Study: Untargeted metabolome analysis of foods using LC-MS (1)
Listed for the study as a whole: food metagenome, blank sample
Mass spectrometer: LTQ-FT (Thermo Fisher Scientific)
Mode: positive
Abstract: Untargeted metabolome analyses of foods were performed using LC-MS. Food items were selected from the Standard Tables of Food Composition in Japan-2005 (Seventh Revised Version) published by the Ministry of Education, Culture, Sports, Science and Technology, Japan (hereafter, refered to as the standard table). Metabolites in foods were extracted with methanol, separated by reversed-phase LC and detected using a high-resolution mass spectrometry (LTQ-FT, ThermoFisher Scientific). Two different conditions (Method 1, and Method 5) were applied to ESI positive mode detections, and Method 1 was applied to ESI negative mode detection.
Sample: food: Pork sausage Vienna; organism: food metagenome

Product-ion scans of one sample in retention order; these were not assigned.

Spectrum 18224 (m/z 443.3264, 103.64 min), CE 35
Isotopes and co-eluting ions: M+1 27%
159.042 , 21 / 245.117 , 24 / 343.380 , 20 / 358.325 , 1000 / 369.056 , 32 / 375.166 , 25 / 387.142 , 34 / 398.450 , 366 / 412.155 , 36 / 413.388 , 37 / 415.236 , 22 / 424.681 , 20 / 425.490 , 51 / 428.310 , 182

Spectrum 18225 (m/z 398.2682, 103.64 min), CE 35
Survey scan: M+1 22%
135.051 , 104 / 136.030 , 49 / 137.066 , 39 / 160.955 , 32 / 162.044 , 32 / 163.063 , 31 / 175.058 , 40 / 176.095 , 60 / 185.070 , 21 / 187.101 , 32 / 214.129 , 28 / 226.185 , 90 / 227.029 , 28 / 250.017 , 20 / 253.058 , 22 / 263.298 , 38 / 277.278 , 126 / 278.223 , 65 / 284.264 , 23 / 286.210 , 86 / 287.265 , 29 / 296.370 , 69 / 297.352 , 39 / 313.356 , 186 / 314.242 , 1000 / 315.322 , 695 / 316.254 , 321 / 317.359 , 253 / 369.288 , 93 / 370.350 , 28 / 381.399 , 34 / 382.464 , 61 / 383.454 , 31

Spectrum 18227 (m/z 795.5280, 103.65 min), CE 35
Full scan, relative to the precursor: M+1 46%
241.180 , 192 / 296.003 , 171 / 326.140 , 156 / 341.244 , 216 / 401.349 , 207 / 414.258 , 349 / 417.135 , 223 / 451.661 , 369 / 484.385 , 205 / 485.411 , 273 / 501.687 , 220 / 523.447 , 159 / 529.690 , 164 / 549.493 , 319 / 571.313 , 153 / 576.117 , 279 / 577.320 , 152 / 588.843 , 177 / 601.371 , 247 / 609.190 , 534 / 631.697 , 178 / 680.836 , 189 / 695.586 , 435 / 703.495 , 296 / 710.832 , 314 / 718.975 , 313 / 722.508 , 243 / 729.857 , 827 / 733.652 , 731 / 734.793 , 370 / 737.547 , 1000 / 746.449 , 380 / 747.605 , 163 / 751.758 , 216 / 764.457 , 333 / 779.163 , 180

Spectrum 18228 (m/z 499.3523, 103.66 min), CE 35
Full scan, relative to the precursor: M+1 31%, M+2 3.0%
398.381 , 1000 / 399.235 , 122 / 409.379 , 33 / 481.442 , 22

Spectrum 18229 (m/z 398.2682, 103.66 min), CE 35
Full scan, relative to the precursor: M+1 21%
134.943 , 106 / 135.999 , 61 / 149.145 , 27 / 150.105 , 21 / 173.107 , 28 / 174.119 , 28 / 175.131 , 29 / 176.079 , 41 / 183.042 , 22 / 187.971 , 42 / 189.070 , 29 / 213.118 , 24 / 225.024 , 27 / 226.162 , 28 / 240.890 , 33 / 263.313 , 22 / 277.298 , 231 / 286.293 , 89 / 296.243 , 68 / 297.325 , 29 / 313.247 , 353 / 314.222 , 1000 / 315.260 , 684 / 316.248 , 450 / 317.268 , 219 / 355.389 , 22 / 369.327 , 88 / 370.407 , 38 / 371.379 , 26 / 382.328 , 106

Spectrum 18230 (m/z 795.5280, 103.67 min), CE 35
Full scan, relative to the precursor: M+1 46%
225.214 , 246 / 307.308 , 340 / 376.287 , 621 / 428.521 , 358 / 433.395 , 304 / 458.396 , 542 / 469.485 , 370 / 495.332 , 416 / 500.573 , 260 / 523.139 , 371 / 546.956 , 371 / 554.689 , 330 / 560.534 , 674 / 577.520 , 279 / 583.809 , 319 / 587.700 , 344 / 611.441 , 495 / 633.759 , 325 / 638.321 , 548 / 642.409 , 346 / 644.078 , 333 / 661.354 , 256 / 663.307 , 330 / 676.953 , 253 / 711.363 , 603 / 712.001 , 262 / 734.642 , 435 / 735.693 , 263 / 738.656 , 541 / 739.720 , 489 / 751.572 , 339 / 761.076 , 481 / 764.518 , 304 / 778.460 , 663 / 779.354 , 828 / 780.313 , 1000

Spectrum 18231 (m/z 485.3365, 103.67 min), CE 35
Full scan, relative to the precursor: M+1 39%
153.916 , 324 / 200.895 , 314 / 204.228 , 249 / 253.260 , 143 / 273.290 , 345 / 282.996 , 191 / 295.339 , 284 / 313.090 , 970 / 322.935 , 186 / 333.385 , 546 / 353.118 , 489 / 379.284 , 177 / 381.769 , 474 / 384.812 , 570 / 389.348 , 359 / 398.360 , 755 / 400.666 , 228 / 410.859 , 510 / 414.814 , 458 / 417.228 , 552 / 421.302 , 179 / 423.158 , 244 / 425.689 , 234 / 427.269 , 148 / 428.823 , 331 / 443.393 , 712 / 444.109 , 159 / 447.191 , 143 / 449.463 , 425 / 450.366 , 939 / 453.939 , 744 / 455.344 , 373 / 457.700 , 449 / 458.508 , 540 / 467.484 , 1000 / 471.049 , 147

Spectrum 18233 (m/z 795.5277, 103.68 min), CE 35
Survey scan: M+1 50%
299.255 , 531 / 334.178 , 241 / 359.323 , 313 / 407.045 , 290 / 487.549 , 402 / 513.436 , 708 / 520.388 , 423 / 524.813 , 575 / 535.544 , 647 / 560.477 , 544 / 566.357 , 425 / 575.557 , 522 / 579.581 , 317 / 608.768 , 291 / 629.342 , 738 / 639.540 , 352 / 655.793 , 341 / 660.932 , 495 / 666.479 , 586 / 673.785 , 382 / 679.298 , 337 / 682.883 , 344 / 688.597 , 271 / 698.742 , 317 / 727.190 , 515 / 728.308 , 498 / 730.722 , 1000 / 733.064 , 648 / 737.420 , 645 / 739.764 , 297 / 743.433 , 280 / 750.942 , 453 / 756.552 , 256 / 763.134 , 261 / 778.835 , 932 / 779.784 , 844

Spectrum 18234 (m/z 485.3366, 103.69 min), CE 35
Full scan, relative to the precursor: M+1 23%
175.076 , 229 / 252.726 , 157 / 254.049 , 92 / 258.153 , 55 / 314.038 , 183 / 373.238 , 293 / 376.352 , 97 / 377.415 , 279 / 392.107 , 107 / 396.802 , 509 / 398.400 , 1000 / 403.418 , 163 / 407.154 , 60 / 410.351 , 235 / 411.466 , 212 / 413.221 , 105 / 417.961 , 61 / 423.117 , 301 / 425.296 , 348 / 426.369 , 233 / 427.499 , 151 / 429.349 , 426 / 435.139 , 261 / 436.320 , 244 / 439.355 , 598 / 440.125 , 232 / 443.449 , 267 / 445.527 , 191 / 449.256 , 211 / 451.285 , 145 / 453.263 , 156 / 454.323 , 361 / 457.341 , 239 / 467.411 , 873 / 468.385 , 145 / 471.313 , 565

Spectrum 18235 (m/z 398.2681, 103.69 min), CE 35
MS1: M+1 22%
121.093 , 45 / 135.043 , 87 / 148.174 , 26 / 159.095 , 26 / 162.112 , 81 / 167.063 , 36 / 175.227 , 49 / 185.834 , 22 / 187.960 , 33 / 202.083 , 42 / 205.105 , 63 / 210.868 , 23 / 212.201 , 27 / 227.092 , 23 / 230.980 , 47 / 263.300 , 70 / 267.171 , 44 / 286.236 , 44 / 288.342 , 35 / 313.314 , 109 / 314.268 , 1000 / 315.318 , 988 / 316.235 , 229 / 317.308 , 333 / 321.149 , 27 / 333.239 , 21 / 341.267 , 22 / 357.396 , 23 / 369.443 , 30 / 370.453 , 35 / 372.737 , 52 / 385.754 , 56

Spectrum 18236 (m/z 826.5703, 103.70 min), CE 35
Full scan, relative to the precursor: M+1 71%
269.226 , 139 / 345.002 , 238 / 402.828 , 121 / 449.421 , 163 / 517.404 , 175 / 530.006 , 204 / 531.792 , 491 / 547.617 , 204 / 552.667 , 161 / 560.878 , 306 / 597.801 , 241 / 627.544 , 201 / 665.348 , 186 / 666.473 , 311 / 677.646 , 110 / 683.552 , 368 / 693.686 , 368 / 694.717 , 127 / 699.513 , 239 / 710.676 , 200 / 715.264 , 213 / 716.755 , 358 / 718.351 , 675 / 725.714 , 100 / 749.503 , 239 / 758.851 , 188 / 764.901 , 226 / 767.649 , 102 / 768.819 , 214 / 777.424 , 234 / 780.349 , 134 / 794.689 , 148 / 795.583 , 185 / 808.529 , 1000 / 809.668 , 210 / 810.965 , 114

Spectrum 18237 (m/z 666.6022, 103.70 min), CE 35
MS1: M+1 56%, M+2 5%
267.102 , 212 / 312.132 , 315 / 334.832 , 117 / 396.358 , 173 / 398.341 , 311 / 411.141 , 216 / 418.404 , 131 / 429.365 , 397 / 462.886 , 136 / 470.340 , 117 / 473.563 , 254 / 476.529 , 243 / 490.742 , 100 / 530.349 , 470 / 536.505 , 331 / 540.774 , 208 / 543.291 , 111 / 554.500 , 177 / 567.205 , 113 / 581.429 , 494 / 582.512 , 679 / 596.305 , 642 / 599.331 , 357 / 599.935 , 159 / 604.617 , 136 / 606.025 , 420 / 607.550 , 1000 / 608.480 , 129 / 617.432 , 666 / 625.872 , 175 / 630.007 , 295 / 631.264 , 232 / 633.706 , 175 / 635.433 , 839 / 648.174 , 278 / 649.085 , 578

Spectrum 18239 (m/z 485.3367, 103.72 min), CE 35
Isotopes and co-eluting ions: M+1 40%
218.922 , 43 / 281.123 , 52 / 327.121 , 30 / 344.128 , 66 / 354.204 , 50 / 372.094 , 30 / 395.052 , 73 / 398.426 , 1000 / 400.475 , 34 / 401.464 , 94 / 410.331 , 32 / 411.108 , 44 / 414.403 , 33 / 415.222 , 73 / 422.263 , 68 / 426.313 , 27 / 428.295 , 30 / 439.387 , 27 / 442.436 , 49 / 443.916 , 80 / 450.310 , 134 / 453.893 , 29 / 454.698 , 54 / 459.655 , 22 / 467.370 , 188 / 468.144 , 64 / 470.369 , 29

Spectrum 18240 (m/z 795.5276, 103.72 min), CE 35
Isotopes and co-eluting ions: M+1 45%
359.265 , 107 / 361.388 , 216 / 363.285 , 236 / 375.970 , 156 / 398.375 , 60 / 442.458 , 246 / 479.112 , 207 / 494.545 , 191 / 496.263 , 55 / 499.477 , 366 / 503.352 , 152 / 505.241 , 105 / 515.372 , 144 / 523.644 , 316 / 537.618 , 182 / 611.861 , 347 / 648.497 , 78 / 652.266 , 279 / 661.547 , 126 / 666.503 , 165 / 695.414 , 103 / 698.305 , 612 / 715.678 , 75 / 716.578 , 149 / 724.635 , 226 / 725.455 , 197 / 729.830 , 154 / 739.094 , 75 / 751.265 , 55 / 756.525 , 479 / 766.310 , 166 / 770.202 , 196 / 778.238 , 148 / 779.459 , 589 / 780.808 , 1000 / 789.892 , 128

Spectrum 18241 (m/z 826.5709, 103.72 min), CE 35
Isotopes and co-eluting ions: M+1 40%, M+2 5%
234.085 , 169 / 283.042 , 179 / 322.307 , 143 / 369.380 , 171 / 414.352 , 179 / 485.146 , 937 / 490.356 , 147 / 496.695 , 314 / 522.408 , 178 / 530.741 , 251 / 560.240 , 287 / 572.637 , 351 / 587.889 , 155 / 593.841 , 203 / 634.939 , 389 / 643.686 , 161 / 647.491 , 274 / 659.499 , 375 / 667.780 , 433 / 682.895 , 425 / 690.424 , 149 / 706.419 , 207 / 712.238 , 151 / 722.630 , 209 / 723.399 , 159 / 741.890 , 1000 / 749.213 , 147 / 759.556 , 193 / 763.672 , 348 / 776.477 , 369 / 782.584 , 263 / 792.794 , 158 / 796.941 , 311 / 807.345 , 159 / 808.347 , 794 / 809.627 , 236

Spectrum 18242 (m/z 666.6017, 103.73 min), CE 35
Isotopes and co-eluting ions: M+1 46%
286.287 , 246 / 290.126 , 108 / 311.296 , 113 / 312.178 , 174 / 353.175 , 68 / 362.269 , 183 / 367.730 , 82 / 378.347 , 143 / 389.467 , 64 / 411.376 , 93 / 473.398 , 176 / 485.288 , 70 / 486.414 , 76 / 490.360 , 76 / 491.317 , 104 / 517.406 , 201 / 523.498 , 105 / 544.623 , 65 / 547.452 , 70 / 549.547 , 94 / 553.768 , 97 / 581.421 , 572 / 582.346 , 87 / 596.404 , 146 / 599.553 , 198 / 606.253 , 856 / 607.336 , 554 / 608.558 , 112 / 617.200 , 406 / 620.084 , 286 / 622.405 , 106 / 629.598 , 74 / 631.229 , 68 / 634.896 , 228 / 635.584 , 112 / 648.770 , 1000

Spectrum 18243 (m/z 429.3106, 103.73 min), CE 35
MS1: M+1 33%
154.093 , 65 / 162.060 , 28 / 243.054 , 36 / 268.841 , 36 / 307.120 , 59 / 323.052 , 27 / 325.181 , 133 / 342.225 , 227 / 358.346 , 42 / 366.717 , 124 / 374.140 , 79 / 381.052 , 193 / 384.732 , 108 / 386.408 , 116 / 394.470 , 189 / 395.209 , 77 / 402.130 , 75 / 412.397 , 1000 / 413.271 , 62

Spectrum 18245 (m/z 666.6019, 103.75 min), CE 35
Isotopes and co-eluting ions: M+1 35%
295.697 , 121 / 303.081 , 188 / 311.339 , 420 / 342.304 , 200 / 357.094 , 196 / 365.209 , 143 / 396.465 , 129 / 408.302 , 315 / 422.458 , 123 / 447.535 , 113 / 466.267 , 191 / 467.422 , 297 / 484.385 , 126 / 490.365 , 636 / 512.115 , 244 / 530.336 , 127 / 531.357 , 110 / 547.261 , 131 / 554.456 , 208 / 581.589 , 301 / 582.575 , 451 / 583.304 , 107 / 596.383 , 1000 / 599.243 , 891 / 606.205 , 752 / 607.475 , 648 / 610.030 , 129 / 612.539 , 111 / 617.270 , 366 / 619.677 , 101 / 625.479 , 110 / 630.433 , 587 / 635.380 , 221 / 647.812 , 550 / 648.427 , 743 / 649.314 , 412

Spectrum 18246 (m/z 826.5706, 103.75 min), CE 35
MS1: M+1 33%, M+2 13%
339.117 , 232 / 349.362 , 214 / 366.200 , 259 / 370.448 , 128 / 415.323 , 171 / 486.530 , 598 / 491.519 , 343 / 505.180 , 167 / 507.403 , 133 / 513.142 , 388 / 519.488 , 1000 / 521.098 , 245 / 567.290 , 332 / 583.539 , 227 / 603.687 , 125 / 628.284 , 202 / 647.009 , 320 / 668.659 , 160 / 682.451 , 114 / 683.585 , 163 / 710.044 , 299 / 711.231 , 183 / 742.789 , 149 / 750.288 , 237 / 759.297 , 890 / 763.851 , 265 / 765.809 , 195 / 768.363 , 539 / 777.810 , 148 / 784.654 , 438 / 785.438 , 269 / 792.571 , 245 / 793.386 , 164 / 794.478 , 412 / 798.905 , 449 / 808.453 , 957

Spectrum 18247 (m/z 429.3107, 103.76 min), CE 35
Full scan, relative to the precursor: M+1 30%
137.128 , 178 / 139.028 , 58 / 204.963 , 41 / 270.188 , 68 / 310.885 , 114 / 321.023 , 72 / 335.131 , 194 / 345.199 , 430 / 346.913 , 68 / 356.224 , 336 / 358.936 , 44 / 367.131 , 110 / 371.313 , 192 / 381.123 , 456 / 384.472 , 1000 / 389.136 , 237 / 394.267 , 58 / 398.749 , 177 / 400.466 , 61 / 401.205 , 632 / 407.136 , 90

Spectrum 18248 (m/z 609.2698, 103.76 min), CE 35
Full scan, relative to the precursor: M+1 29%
531.340 , 95 / 559.296 , 34 / 591.315 , 1000

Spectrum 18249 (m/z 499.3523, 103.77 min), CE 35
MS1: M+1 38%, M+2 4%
143.072 , 62 / 254.168 , 42 / 259.214 , 25 / 285.022 , 181 / 342.162 , 62 / 355.244 , 49 / 375.345 , 63 / 393.310 , 96 / 398.285 , 404 / 399.438 , 1000 / 400.213 , 392 / 412.243 , 55 / 414.711 , 24 / 416.972 , 76 / 419.674 , 38 / 428.248 , 67 / 433.289 , 68 / 450.323 , 153 / 451.393 , 299 / 454.341 , 220 / 454.947 , 100 / 462.270 , 53 / 469.338 , 283 / 482.311 , 184 / 483.299 , 103

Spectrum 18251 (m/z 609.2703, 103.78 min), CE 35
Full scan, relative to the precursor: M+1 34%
531.418 , 122 / 548.244 , 20 / 591.316 , 1000 / 592.268 , 27

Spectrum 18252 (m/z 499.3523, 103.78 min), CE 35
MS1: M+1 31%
171.074 , 39 / 208.832 , 179 / 220.889 , 23 / 228.184 , 23 / 252.052 , 64 / 273.704 , 91 / 323.769 , 63 / 336.901 , 42 / 350.653 , 70 / 374.972 , 69 / 395.398 , 27 / 398.729 , 259 / 399.467 , 1000 / 400.492 , 421 / 409.488 , 31 / 415.444 , 27 / 417.182 , 39 / 437.455 , 85 / 440.898 , 200 / 444.433 , 48 / 453.903 , 27 / 455.338 , 85 / 457.320 , 38 / 469.116 , 199 / 481.328 , 74 / 482.345 , 258 / 483.124 , 105

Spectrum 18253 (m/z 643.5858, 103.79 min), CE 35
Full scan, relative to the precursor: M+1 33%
404.256 , 1000 / 439.198 , 429 / 468.230 , 91 / 532.422 , 614 / 577.541 , 386

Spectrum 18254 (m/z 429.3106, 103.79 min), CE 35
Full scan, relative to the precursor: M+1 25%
134.876 , 34 / 166.103 , 401 / 180.964 , 119 / 192.140 , 87 / 211.204 , 50 / 213.213 , 108 / 259.067 , 40 / 276.337 , 182 / 281.269 , 117 / 286.690 , 119 / 301.266 , 47 / 312.870 , 101 / 313.928 , 238 / 320.373 , 102 / 327.299 , 189 / 339.218 , 182 / 343.996 , 119 / 345.126 , 50 / 349.139 , 76 / 359.810 , 86 / 366.430 , 168 / 380.225 , 309 / 381.262 , 223 / 384.172 , 118 / 385.234 , 258 / 394.347 , 133 / 398.989 , 602 / 411.229 , 29 / 412.410 , 1000 / 413.164 , 93 / 414.249 , 57 / 416.077 , 91

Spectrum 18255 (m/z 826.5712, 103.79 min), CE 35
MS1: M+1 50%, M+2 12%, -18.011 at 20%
253.180 , 175 / 381.361 , 171 / 393.391 , 302 / 413.214 , 187 / 414.460 , 418 / 436.071 , 315 / 527.319 , 166 / 531.617 , 480 / 557.365 , 215 / 573.250 , 596 / 575.390 , 430 / 579.487 , 353 / 597.723 , 228 / 599.443 , 242 / 627.240 , 179 / 629.398 , 246 / 639.467 , 329 / 670.783 , 363 / 686.528 , 533 / 697.814 , 267 / 708.788 , 247 / 723.371 , 215 / 724.480 , 269 / 739.732 , 411 / 741.779 , 436 / 743.708 , 423 / 747.862 , 176 / 767.745 , 224 / 777.397 , 182 / 781.378 , 321 / 784.339 , 581 / 791.239 , 257 / 796.853 , 442 / 809.154 , 1000 / 810.031 , 411 / 810.938 , 227

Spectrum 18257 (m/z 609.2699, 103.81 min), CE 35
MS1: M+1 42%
531.354 , 106 / 559.444 , 41 / 591.347 , 1000

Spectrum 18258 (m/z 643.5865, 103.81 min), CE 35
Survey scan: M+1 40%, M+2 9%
228.195 , 55 / 355.261 , 84 / 372.007 , 294 / 446.212 , 182 / 464.696 , 185 / 481.221 , 55 / 489.099 , 108 / 489.994 , 134 / 497.819 , 339 / 513.509 , 183 / 542.232 , 352 / 555.607 , 230 / 558.546 , 122 / 581.377 , 250 / 594.450 , 183 / 601.263 , 63 / 625.802 , 1000

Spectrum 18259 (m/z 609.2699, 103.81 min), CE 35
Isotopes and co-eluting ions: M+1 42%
531.350 , 83 / 532.414 , 61 / 559.281 , 41 / 591.318 , 1000 / 592.341 , 485

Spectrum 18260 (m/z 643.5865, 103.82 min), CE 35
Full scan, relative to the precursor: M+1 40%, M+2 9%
219.033 , 147 / 233.016 , 72 / 250.854 , 152 / 307.151 , 331 / 311.209 , 133 / 334.094 , 181 / 357.197 , 90 / 383.945 , 119 / 388.370 , 114 / 404.241 , 138 / 420.370 , 88 / 428.990 , 100 / 446.089 , 75 / 459.382 , 79 / 502.436 , 88 / 519.314 , 141 / 521.291 , 83 / 522.174 , 76 / 523.515 , 157 / 525.593 , 159 / 531.011 , 319 / 532.017 , 258 / 533.397 , 72 / 541.409 , 270 / 559.728 , 105 / 562.243 , 75 / 567.133 , 97 / 577.360 , 404 / 581.264 , 74 / 588.614 , 78 / 595.559 , 607 / 608.986 , 441 / 613.562 , 777 / 616.574 , 206 / 626.588 , 1000 / 627.537 , 273

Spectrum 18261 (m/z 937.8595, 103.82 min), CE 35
370.659 , 1000 / 390.958 , 364 / 418.336 , 944 / 431.222 , 301 / 431.992 , 535 / 433.336 , 270 / 546.458 , 448 / 605.534 , 534 / 608.370 , 438 / 627.727 , 666 / 653.471 , 480 / 663.961 , 500 / 666.099 , 316 / 669.501 , 516 / 670.506 , 896 / 671.303 , 668 / 683.710 , 581 / 685.280 , 337 / 686.773 , 652 / 696.315 , 309 / 697.561 , 859 / 757.405 , 518 / 773.427 , 649 / 790.379 , 533 / 797.652 , 881 / 803.052 , 521 / 808.301 , 372 / 829.604 , 449 / 830.618 , 243 / 846.899 , 922 / 850.457 , 315 / 892.476 , 345 / 893.261 , 370 / 894.770 , 925 / 920.788 , 646 / 921.599 , 264

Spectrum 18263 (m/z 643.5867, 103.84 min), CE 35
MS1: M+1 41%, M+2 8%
223.154 , 82 / 288.296 , 58 / 292.058 , 62 / 345.421 , 163 / 356.129 , 208 / 369.038 , 80 / 371.197 , 324 / 377.250 , 59 / 387.394 , 281 / 403.360 , 117 / 422.124 , 57 / 423.657 , 86 / 431.070 , 57 / 453.329 , 141 / 461.310 , 61 / 498.827 , 75 / 507.681 , 79 / 521.444 , 179 / 530.395 , 336 / 544.029 , 125 / 567.383 , 77 / 572.350 , 93 / 576.256 , 201 / 580.675 , 139 / 585.415 , 165 / 588.991 , 114 / 594.423 , 495 / 596.657 , 77 / 598.545 , 86 / 606.989 , 222 / 612.267 , 420 / 615.617 , 147 / 625.481 , 1000 / 626.444 , 426 / 627.098 , 92 / 628.914 , 66

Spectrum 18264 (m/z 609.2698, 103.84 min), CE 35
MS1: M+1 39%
355.064 , 26 / 515.326 , 24 / 531.315 , 107 / 532.419 , 74 / 559.387 , 48 / 560.471 , 23 / 591.365 , 1000 / 592.371 , 615

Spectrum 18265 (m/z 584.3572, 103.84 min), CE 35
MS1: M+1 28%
182.936 , 93 / 193.006 , 867 / 286.807 , 80 / 297.302 , 148 / 298.343 , 79 / 319.271 , 63 / 344.162 , 84 / 357.273 , 1000 / 376.271 , 55 / 382.236 , 72 / 400.404 , 72 / 420.504 , 60 / 423.369 , 56 / 432.881 , 103 / 453.490 , 80 / 455.237 , 61 / 465.433 , 59 / 493.315 , 60 / 499.131 , 170 / 507.339 , 99 / 514.496 , 90 / 516.233 , 76 / 520.334 , 134 / 524.261 , 65 / 528.038 , 118 / 534.138 , 96 / 535.416 , 124 / 538.623 , 108 / 552.165 , 65 / 552.958 , 136 / 553.596 , 187 / 565.477 , 221 / 566.471 , 359 / 567.240 , 207 / 568.692 , 280 / 569.568 , 63

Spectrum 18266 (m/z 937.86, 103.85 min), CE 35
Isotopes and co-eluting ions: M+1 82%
366.417 , 108 / 417.236 , 1000 / 430.936 , 37 / 435.291 , 297 / 472.314 , 55 / 529.931 , 34 / 581.348 , 30 / 585.835 , 91 / 650.623 , 59 / 653.536 , 270 / 662.695 , 87 / 685.512 , 192 / 697.223 , 23 / 738.329 , 112 / 852.595 , 51 / 863.567 , 37 / 880.019 , 77 / 888.231 , 155 / 889.456 , 366 / 895.529 , 129 / 903.182 , 292 / 905.478 , 34 / 919.476 , 225 / 920.349 , 479

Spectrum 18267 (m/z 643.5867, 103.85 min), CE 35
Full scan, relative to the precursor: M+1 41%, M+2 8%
227.148 , 118 / 248.110 , 98 / 257.275 , 180 / 267.220 , 92 / 267.962 , 128 / 269.883 , 196 / 282.880 , 85 / 297.267 , 113 / 345.154 , 177 / 352.169 , 354 / 357.370 , 89 / 358.106 , 101 / 372.089 , 218 / 374.264 , 129 / 433.330 , 330 / 435.392 , 132 / 437.284 , 104 / 449.890 , 259 / 493.847 , 128 / 497.422 , 292 / 503.434 , 289 / 522.480 , 196 / 531.349 , 242 / 539.322 , 84 / 553.610 , 114 / 559.223 , 321 / 560.393 , 217 / 570.542 , 99 / 575.358 , 112 / 577.493 , 959 / 595.196 , 1000 / 602.042 , 115 / 609.317 , 350 / 613.377 , 446 / 626.006 , 382 / 626.827 , 930

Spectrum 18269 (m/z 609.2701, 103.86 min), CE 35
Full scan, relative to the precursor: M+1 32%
531.336 , 88 / 532.472 , 55 / 559.363 , 35 / 560.433 , 22 / 591.341 , 1000 / 592.352 , 435

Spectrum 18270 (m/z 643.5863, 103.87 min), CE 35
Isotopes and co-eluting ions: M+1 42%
191.815 , 234 / 267.142 , 126 / 270.189 , 216 / 299.263 , 269 / 317.369 , 110 / 356.212 , 236 / 372.410 , 121 / 386.085 , 255 / 392.386 , 119 / 411.494 , 114 / 425.016 , 185 / 428.394 , 136 / 429.194 , 320 / 434.462 , 232 / 437.358 , 156 / 439.417 , 188 / 445.834 , 131 / 454.943 , 324 / 456.250 , 168 / 457.844 , 132 / 490.556 , 193 / 494.510 , 127 / 527.470 , 298 / 557.626 , 413 / 560.402 , 192 / 583.255 , 263 / 584.810 , 114 / 593.685 , 151 / 594.340 , 201 / 596.822 , 113 / 598.068 , 187 / 599.282 , 347 / 606.942 , 188 / 607.958 , 313 / 625.552 , 836 / 626.545 , 1000

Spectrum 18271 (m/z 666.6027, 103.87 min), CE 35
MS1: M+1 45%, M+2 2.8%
219.110 , 85 / 252.173 , 72 / 272.019 , 75 / 274.751 , 96 / 286.337 , 174 / 311.204 , 89 / 363.397 , 94 / 396.444 , 766 / 408.162 , 92 / 425.404 , 67 / 481.165 , 88 / 490.763 , 187 / 491.547 , 523 / 508.468 , 202 / 509.343 , 77 / 531.380 , 230 / 533.492 , 103 / 564.518 , 103 / 578.745 , 117 / 582.482 , 961 / 596.534 , 252 / 599.360 , 76 / 600.054 , 330 / 600.663 , 140 / 604.344 , 88 / 606.355 , 88 / 607.193 , 318 / 607.995 , 125 / 609.225 , 325 / 610.346 , 75 / 626.705 , 81 / 631.520 , 97 / 639.330 , 84 / 648.622 , 106 / 649.711 , 1000 / 652.921 , 117
